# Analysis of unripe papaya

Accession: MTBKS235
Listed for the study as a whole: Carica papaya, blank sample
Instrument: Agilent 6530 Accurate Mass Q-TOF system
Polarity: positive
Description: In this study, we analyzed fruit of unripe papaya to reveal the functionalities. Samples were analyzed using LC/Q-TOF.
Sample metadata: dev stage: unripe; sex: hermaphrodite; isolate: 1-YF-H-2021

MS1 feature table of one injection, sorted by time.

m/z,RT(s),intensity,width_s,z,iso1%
253.089,1029,2.1e3,3,-,-
158.000,1029,1.3e3,7,-,-
134.044,1029,1.3e3,4,-,-
254.175,1030,1.3e3,5,2,46
507.342,1030,1.2e3,4,-,-
255.185,1031,1.3e3,2,-,-
507.336,1031,1.2e3,4,-,-
255.183,1031,2.0e3,5,-,-
128.024,1032,1.6e3,4,-,-
520.331,1035,3.5e3,4,-,-
158.002,1037,1.4e3,55,-,-
398.108,1037,1.6e3,6,-,-
158.964,1038,2.7e3,9,-,-
299.049,1038,1.2e3,3,-,-
255.181,1038,1.8e3,5,-,-
282.206,1038,1.7e3,4,-,-
223.987,1039,1.7e3,5,-,-
246.804,1039,1.6e3,3,-,-
434.203,1040,2.5e3,5,1,28
237.172,1041,2.0e3,2,-,-
223.990,1041,1.5e3,4,-,-
198.939,1042,1.2e3,16,-,-
473.343,1042,1.7e3,1,-,-
182.971,1042,1.2e3,2,-,-
151.949,1043,1.3e3,4,-,-
112.006,1043,2.1e3,107,-,-
237.173,1044,3.2e3,3,-,-
473.334,1044,2.3e3,4,-,-
122.964,1046,2.0e3,63,-,-
223.988,1049,1.7e3,18,-,-
267.181,1049,2.5e3,4,2,33
462.271,1049,1.6e3,4,-,-
280.191,1049,1.2e3,3,-,-
198.938,1050,1.3e3,6,-,-
564.354,1051,2.2e3,4,-,-
477.528,1052,2.5e3,3,-,-
192.172,1052,1.4e3,5,-,-
229.172,1052,3.4e3,3,2,37
539.269,1052,2.2e3,5,1,30
477.593,1052,1.4e3,1,-,-
238.975,1052,3.6e3,3,-,-
124.111,1052,2.0e3,4,-,-
380.276,1053,3.3e3,5,-,-
256.189,1053,2.6e3,4,1,23
146.059,1053,2.4e3,5,-,-
221.170,1053,1.7e3,4,-,-
537.271,1053,3.7e3,5,1,40
229.174,1054,2.7e3,3,-,-
140.953,1054,1.5e3,8,-,-
323.090,1057,1.6e3,2,-,-
302.160,1058,3.0e3,3,-,-
267.182,1058,1.5e3,3,-,-
533.356,1059,1.2e3,3,-,-
240.182,1060,1.4e3,2,-,-
323.102,1061,2.5e3,4,-,-
246.176,1061,2.0e3,3,-,-
224.163,1061,1.3e3,4,-,-
111.008,1061,1.5e3,2,-,-
380.277,1061,1.9e3,5,1,33
238.974,1061,1.5e3,4,-,-
537.270,1062,3.8e3,4,-,-
229.173,1062,3.2e3,5,2,36
221.173,1062,1.2e3,2,-,-
539.271,1063,1.9e3,3,-,-
240.185,1063,1.9e3,4,-,-
256.189,1063,1.8e3,6,-,-
321.108,1063,2.4e3,3,-,-
538.340,1063,1.4e3,2,-,-
182.973,1063,1.2e3,4,-,-
380.283,1064,1.6e3,2,1,31
321.104,1065,2.7e3,2,-,-
506.297,1065,1.3e3,5,-,-
158.967,1065,2.2e3,2,-,-
350.085,1065,2.3e3,4,1,29
246.178,1066,1.5e3,7,-,-
491.344,1066,1.5e3,7,-,-
244.181,1067,2.3e3,5,2,42
325.223,1068,3.0e3,8,-,-
487.351,1068,2.2e3,5,-,-
122.965,1069,1.3e3,4,-,-
176.070,1069,3.7e3,5,1,16
369.171,1070,1.8e3,1,-,-
158.964,1071,2.6e3,26,-,-
350.088,1071,2.0e3,4,-,-
369.166,1071,1.5e3,1,-,-
158.966,1072,2.4e3,4,-,-
140.956,1072,1.2e3,2,-,-
632.257,1073,1.4e3,5,-,-
220.168,1073,1.6e3,4,-,-
511.326,1073,1.5e3,3,1,40
632.248,1074,1.2e3,4,-,-
239.683,1074,2.5e3,4,-,-
209.080,1074,1.3e3,5,-,-
198.939,1075,1.2e3,11,-,-
325.218,1075,2.3e3,5,-,-
321.106,1075,2.0e3,4,-,-
247.183,1076,3.9e3,6,2,35
246.178,1076,1.2e3,4,-,-
487.349,1076,1.4e3,5,1,42
149.953,1077,2.1e3,17,-,-
